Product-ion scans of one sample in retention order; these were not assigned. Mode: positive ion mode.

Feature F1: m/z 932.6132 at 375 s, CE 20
496.341 100
497.344 27
498.347 6
522.357 7
524.372 16
525.377 5

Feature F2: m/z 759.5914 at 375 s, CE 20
184.073 100
185.075 7

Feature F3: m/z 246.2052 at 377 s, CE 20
246.206 100

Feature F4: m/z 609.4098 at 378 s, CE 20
496.341 100
497.346 37

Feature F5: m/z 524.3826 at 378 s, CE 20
104.107 73
184.073 100
185.076 6
506.361 4
522.357 30

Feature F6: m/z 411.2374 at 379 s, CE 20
98.984 29
155.011 95
313.276 100
393.244 71

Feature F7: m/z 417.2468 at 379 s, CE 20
155.011 100

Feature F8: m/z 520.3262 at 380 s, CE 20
104.107 81
184.073 100

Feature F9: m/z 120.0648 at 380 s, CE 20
120.066 100

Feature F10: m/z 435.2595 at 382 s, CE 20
98.985 36
109.101 22
155.011 87
263.237 44
265.253 23
337.274 100
338.280 35
339.289 43
417.240 48
419.258 35

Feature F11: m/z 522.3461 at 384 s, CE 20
104.107 70
184.073 100
185.077 5
506.362 4
520.341 10

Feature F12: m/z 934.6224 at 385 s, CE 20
496.341 100
497.343 51
498.348 12
522.357 14
523.360 6
524.372 38
525.374 13

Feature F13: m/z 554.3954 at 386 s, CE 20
104.108 25
184.073 25
496.342 100
497.345 30
552.404 23

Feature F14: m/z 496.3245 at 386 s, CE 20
104.107 61
184.073 100
185.076 5
478.330 5

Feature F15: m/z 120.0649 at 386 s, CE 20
120.065 100

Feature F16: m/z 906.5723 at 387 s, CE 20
496.341 100
497.344 26
498.346 6

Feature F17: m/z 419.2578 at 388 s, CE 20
155.011 100

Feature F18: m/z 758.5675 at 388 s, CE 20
184.073 91
758.570 100

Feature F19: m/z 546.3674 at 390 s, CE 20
104.107 95
184.073 100
185.076 6
544.341 97

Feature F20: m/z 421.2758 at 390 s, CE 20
155.010 100

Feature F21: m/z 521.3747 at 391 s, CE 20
104.107 78
184.073 100
506.363 5

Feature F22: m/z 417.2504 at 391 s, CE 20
155.011 100

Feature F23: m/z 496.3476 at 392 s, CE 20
104.107 61
184.073 100
185.076 5
478.331 4
496.341 89

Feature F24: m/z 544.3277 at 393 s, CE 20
104.108 99
184.073 100
487.279 9

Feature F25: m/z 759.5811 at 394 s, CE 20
184.073 100
759.571 55

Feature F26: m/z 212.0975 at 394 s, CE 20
212.094 100

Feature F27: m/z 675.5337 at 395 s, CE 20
184.073 100
675.544 54

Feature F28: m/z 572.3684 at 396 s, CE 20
104.107 48
184.075 48
570.356 56
572.362 100

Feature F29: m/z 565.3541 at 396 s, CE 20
104.108 84
184.074 100

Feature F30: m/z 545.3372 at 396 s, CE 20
86.096 8
104.108 100
184.073 87
545.343 45

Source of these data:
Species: Homo sapiens
Acquired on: Bruker Impact II QqTOF
Clinical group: compensated NAFLD-related cirrhosis
Material: serum
Method: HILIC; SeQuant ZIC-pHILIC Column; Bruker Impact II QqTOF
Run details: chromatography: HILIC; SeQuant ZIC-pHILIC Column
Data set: Cirrhosis-related metabolomics study
